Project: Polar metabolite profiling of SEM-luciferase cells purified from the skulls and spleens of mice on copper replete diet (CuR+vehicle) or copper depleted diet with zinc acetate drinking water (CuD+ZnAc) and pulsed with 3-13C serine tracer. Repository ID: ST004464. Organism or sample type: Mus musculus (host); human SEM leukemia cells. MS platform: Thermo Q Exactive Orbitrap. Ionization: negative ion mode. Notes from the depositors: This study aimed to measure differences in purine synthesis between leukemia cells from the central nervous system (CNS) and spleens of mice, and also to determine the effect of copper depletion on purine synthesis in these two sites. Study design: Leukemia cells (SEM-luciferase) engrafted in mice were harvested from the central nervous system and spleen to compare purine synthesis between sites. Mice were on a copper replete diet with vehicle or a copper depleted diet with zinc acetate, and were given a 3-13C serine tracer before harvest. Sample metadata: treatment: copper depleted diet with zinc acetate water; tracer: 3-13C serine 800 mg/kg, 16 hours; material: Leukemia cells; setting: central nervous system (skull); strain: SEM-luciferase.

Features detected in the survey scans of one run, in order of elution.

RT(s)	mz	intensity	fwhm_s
297	103.040	8.1e5	39
297	161.990	5.6e5	15
299	154.058	2.4e6	15
299	205.160	7.9e5	23
299	84.975	6.6e5	12
299	121.030	6.4e5	20
300	594.980	3.0e6	46
300	214.120	9.6e5	11
301	242.176	1.4e6	18
301	197.983	1.3e6	10
301	593.983	1.0e6	35
302	380.987	9.8e5	7
302	147.015	5.9e5	8
303	286.972	8.2e5	17
303	156.996	5.9e5	10
304	707.145	2.1e6	34
304	418.943	1.3e6	20
304	154.003	9.6e5	12
304	140.991	7.4e5	12
308	88.107	9.3e5	29
309	159.030	2.4e6	18
309	791.018	1.8e6	36
309	177.002	5.8e5	14
312	735.176	1.2e6	42
312	258.097	1.1e6	12
312	257.960	1.1e6	14
312	396.935	8.6e5	43
313	394.761	1.4e6	26
313	152.985	8.0e5	25
313	708.147	7.9e5	7
313	201.997	6.3e5	15
313	161.036	4.5e5	8
315	153.993	1.5e6	24
315	277.990	1.3e6	38
315	136.041	1.3e6	48
315	212.018	9.6e5	10
315	418.943	9.6e5	9
317	141.020	3.4e6	14
317	92.998	5.2e5	21
318	432.922	8.6e5	52
319	394.924	2.0e6	18
319	154.995	9.5e5	10
319	198.986	6.8e5	8
319	138.968	5.2e5	9
320	289.038	2.0e6	7
320	377.055	1.6e6	15
322	201.026	5.3e5	6
322	310.978	5.2e5	8
323	588.992	1.0e6	29
323	257.868	1.0e6	7
323	205.160	5.8e5	15
324	415.010	2.0e6	17
324	394.916	1.4e6	32
324	790.866	1.2e6	8
324	208.974	7.6e5	17
325	91.717	6.9e5	24
325	214.010	6.2e5	7
326	395.171	1.1e6	15
326	164.072	6.2e5	24
327	118.015	5.4e5	18
328	83.014	2.4e6	13
328	394.754	1.7e6	23
328	208.986	1.6e6	23
328	223.083	1.2e6	14
328	365.037	1.1e6	13
328	281.052	9.6e5	25
328	256.974	9.0e5	14
330	587.997	2.4e6	39
330	216.015	1.8e6	14
330	124.988	1.3e6	9
330	110.025	1.2e6	89
330	608.976	1.2e6	20
330	306.971	9.4e5	8
331	760.970	2.0e6	85
331	170.995	1.9e6	13
331	584.978	1.4e6	49
331	595.994	1.3e6	23
331	283.987	1.1e6	18
331	198.002	6.0e5	12
332	127.004	1.7e6	31
332	219.015	1.0e6	14
332	418.943	8.6e5	14
332	174.002	4.7e5	12
332	98.994	3.2e5	22
333	126.020	6.5e5	19
333	84.332	3.8e5	27
334	101.024	3.5e6	22
334	364.053	3.2e6	9
334	330.048	3.0e6	6
334	425.004	1.5e6	25
334	263.041	1.1e6	32
334	191.039	8.5e5	27
334	517.213	7.5e5	23
334	410.048	7.3e5	13
334	503.196	6.5e5	17
334	292.068	6.3e5	10
334	146.018	6.1e5	14
334	708.148	5.9e5	20
334	136.994	5.6e5	19
335	389.006	9.5e5	13
